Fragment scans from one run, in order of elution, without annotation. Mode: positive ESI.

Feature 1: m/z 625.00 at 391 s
| m/z | intensidad |
| ----- | ----- |
| 112.113 | 1000 |
| 119.086 | 405 |
| 123.081 | 780 |
| 135.081 | 414 |
| 175.016 | 428 |
| 254.190 | 414 |
| 258.221 | 555 |
| 270.222 | 712 |
| 349.197 | 441 |
| 453.337 | 520 |

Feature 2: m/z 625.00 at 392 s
| m/z | intensidad |
| ----- | ----- |
| 112.113 | 973 |
| 123.081 | 753 |
| 135.081 | 404 |
| 175.016 | 463 |
| 258.222 | 551 |
| 270.222 | 643 |
| 280.206 | 537 |
| 349.199 | 411 |
| 453.336 | 1000 |
| 471.347 | 463 |

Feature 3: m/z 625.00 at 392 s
| m/z | intensidad |
| ----- | ----- |
| 112.112 | 623 |
| 123.081 | 479 |
| 175.016 | 307 |
| 258.222 | 372 |
| 270.222 | 413 |
| 280.207 | 569 |
| 435.327 | 322 |
| 453.337 | 1000 |
| 454.340 | 297 |
| 471.346 | 462 |

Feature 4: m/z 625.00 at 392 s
| m/z | intensidad |
| ----- | ----- |
| 112.112 | 594 |
| 123.081 | 458 |
| 175.016 | 268 |
| 258.222 | 377 |
| 270.222 | 395 |
| 280.206 | 704 |
| 435.325 | 297 |
| 453.336 | 1000 |
| 454.339 | 330 |
| 471.346 | 467 |

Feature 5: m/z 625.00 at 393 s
| m/z | intensidad |
| ----- | ----- |
| 112.112 | 684 |
| 123.081 | 582 |
| 135.081 | 318 |
| 258.222 | 414 |
| 270.222 | 466 |
| 280.206 | 793 |
| 373.218 | 341 |
| 435.326 | 301 |
| 453.336 | 1000 |
| 471.346 | 425 |

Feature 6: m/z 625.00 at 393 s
| m/z | intensidad |
| ----- | ----- |
| 112.112 | 1000 |
| 123.081 | 830 |
| 135.081 | 416 |
| 258.222 | 510 |
| 270.222 | 596 |
| 280.206 | 761 |
| 347.184 | 428 |
| 373.220 | 643 |
| 421.343 | 640 |
| 453.336 | 834 |

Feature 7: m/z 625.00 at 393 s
| m/z | intensidad |
| ----- | ----- |
| 112.112 | 1000 |
| 123.082 | 893 |
| 135.081 | 470 |
| 258.222 | 422 |
| 270.221 | 528 |
| 280.206 | 414 |
| 349.197 | 396 |
| 373.219 | 689 |
| 421.342 | 711 |
| 453.335 | 431 |

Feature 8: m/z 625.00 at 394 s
| m/z | intensidad |
| ----- | ----- |
| 112.112 | 1000 |
| 123.082 | 788 |
| 135.081 | 464 |
| 258.222 | 354 |
| 270.221 | 502 |
| 321.254 | 352 |
| 349.196 | 406 |
| 373.218 | 780 |
| 421.342 | 559 |
| 437.339 | 586 |

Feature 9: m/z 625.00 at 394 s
| m/z | intensidad |
| ----- | ----- |
| 112.112 | 1000 |
| 123.082 | 837 |
| 135.080 | 559 |
| 258.222 | 413 |
| 270.221 | 487 |
| 349.199 | 473 |
| 373.219 | 897 |
| 379.212 | 383 |
| 421.343 | 386 |
| 437.340 | 810 |

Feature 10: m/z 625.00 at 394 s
| m/z | intensidad |
| ----- | ----- |
| 112.112 | 961 |
| 123.082 | 776 |
| 135.081 | 520 |
| 258.222 | 365 |
| 270.221 | 459 |
| 272.238 | 391 |
| 349.198 | 450 |
| 373.220 | 1000 |
| 421.222 | 373 |
| 437.339 | 713 |

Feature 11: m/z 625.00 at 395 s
| m/z | intensidad |
| ----- | ----- |
| 112.112 | 874 |
| 123.082 | 724 |
| 135.081 | 451 |
| 258.222 | 383 |
| 270.221 | 455 |
| 272.237 | 387 |
| 349.198 | 389 |
| 373.220 | 1000 |
| 379.209 | 367 |
| 437.339 | 495 |

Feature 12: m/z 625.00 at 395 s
| m/z | intensidad |
| ----- | ----- |
| 112.112 | 715 |
| 123.081 | 594 |
| 135.081 | 303 |
| 270.222 | 403 |
| 282.222 | 541 |
| 349.198 | 338 |
| 373.219 | 1000 |
| 379.212 | 317 |
| 394.331 | 487 |
| 423.362 | 459 |

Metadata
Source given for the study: cover crops
Setting: hydroponic
Material: root exudate
Method: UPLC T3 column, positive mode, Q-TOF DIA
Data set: CoverCrop RootExudates LCMS/MS DIA
